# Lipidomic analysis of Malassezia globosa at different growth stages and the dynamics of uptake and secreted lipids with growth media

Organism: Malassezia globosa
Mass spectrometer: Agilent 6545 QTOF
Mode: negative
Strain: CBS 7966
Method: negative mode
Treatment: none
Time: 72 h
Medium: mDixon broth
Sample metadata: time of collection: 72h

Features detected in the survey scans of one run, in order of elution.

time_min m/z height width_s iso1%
24.56 495.301 9.2e2 28 -
24.56 231.048 9.2e2 4 -
24.57 275.058 1.9e3 5 -
24.57 203.000 1.5e3 7 -
24.57 404.103 1.4e3 4 -
24.57 102.005 1.2e3 11 -
24.57 317.109 1.1e3 3 -
24.57 154.974 1.0e3 9 -
24.57 305.103 1.9e3 3 -
24.57 304.108 1.6e3 2 -
24.57 274.060 1.6e3 4 -
24.57 128.002 1.6e3 6 -
24.57 200.060 1.4e3 3 -
24.57 288.111 1.4e3 2 -
24.57 403.105 1.1e3 3 -
24.57 357.015 9.9e2 11 -
24.57 251.056 9.3e2 3 -
24.58 175.003 1.5e3 6 -
24.58 249.057 1.0e3 3 -
24.58 193.049 9.8e2 3 -
24.58 551.256 9.6e2 7 -
24.58 163.062 9.4e2 15 -
24.59 116.928 1.5e3 5 -
24.59 203.017 9.9e2 3 -
24.59 340.205 9.1e2 19 -
24.59 206.014 1.1e3 4 -
24.59 246.065 1.1e3 6 -
24.59 161.063 1.0e3 6 -
24.60 172.064 1.8e3 5 -
24.60 953.663 1.4e3 13 77
24.60 136.891 9.7e2 8 -
24.61 242.177 1.6e3 14 -
24.61 167.038 1.5e3 16 -
24.61 446.320 1.7e3 5 -
24.61 510.320 1.4e3 16 -
24.61 335.014 1.1e3 2 -
24.62 1902.449 1.4e3 9 -
24.62 165.054 1.0e3 8 -
24.62 505.053 9.1e2 7 -
24.63 515.322 1.7e3 5 -
24.63 339.328 9.2e2 9 -
24.64 457.320 1.2e3 3 -
24.64 414.310 1.1e3 15 -
24.64 413.309 1.6e3 4 -
24.64 381.233 1.5e3 11 -
24.64 502.322 1.1e3 5 -
24.64 431.034 1.1e3 21 -
24.64 1528.354 1.0e3 32 -
24.64 1531.353 9.1e2 27 48
24.65 1750.412 1.6e3 7 -
24.66 454.292 1.8e3 20 -
24.66 189.022 1.1e3 5 -
24.66 132.996 1.1e3 3 -
24.66 239.093 1.0e3 3 -
24.66 475.313 9.0e2 4 -
24.66 449.295 9.0e2 3 -
24.67 709.649 1.1e3 21 -
24.67 278.053 1.0e3 4 -
24.67 203.017 1.5e3 2 -
24.67 206.014 9.6e2 6 -
24.68 113.003 1.9e3 13 -
24.68 305.104 1.7e3 3 -
24.68 112.007 1.7e3 4 -
24.68 289.108 1.7e3 3 -
24.68 129.021 1.4e3 2 -
24.68 306.053 9.0e2 6 -
24.68 174.023 8.8e2 2 -
24.69 263.058 1.0e3 13 -
24.69 375.107 9.6e2 3 -
24.69 147.064 9.0e2 3 -
24.69 179.055 9.0e2 5 -
24.69 175.057 9.0e2 5 -
24.69 173.061 1.6e3 5 -
24.69 288.112 1.1e3 4 -
24.69 189.055 1.0e3 3 -
24.70 276.058 1.9e3 5 -
24.70 202.999 1.7e3 5 -
24.70 317.107 1.6e3 3 -
24.70 220.052 1.4e3 4 -
24.70 294.181 1.4e3 7 -
24.71 157.014 1.4e3 15 -
24.71 207.010 9.1e2 12 -
24.71 247.062 9.4e2 5 -
24.73 143.901 1.7e3 5 -
24.73 174.007 1.5e3 4 -
24.73 713.577 1.0e3 6 -
24.73 457.320 9.7e2 2 -
24.73 221.155 9.1e2 2 -
24.74 461.311 1.7e3 4 -
24.74 475.314 9.2e2 4 -
24.74 460.317 1.4e3 4 -
24.74 161.005 9.9e2 6 -
24.75 447.315 1.8e3 7 -
24.75 446.319 1.5e3 4 -
24.75 1177.786 1.2e3 9 -
24.76 1028.872 1.0e3 50 -
24.77 458.304 1.0e3 2 -
24.77 251.055 1.3e3 3 -
24.77 146.991 1.1e3 13 -
24.77 160.010 9.5e2 2 -
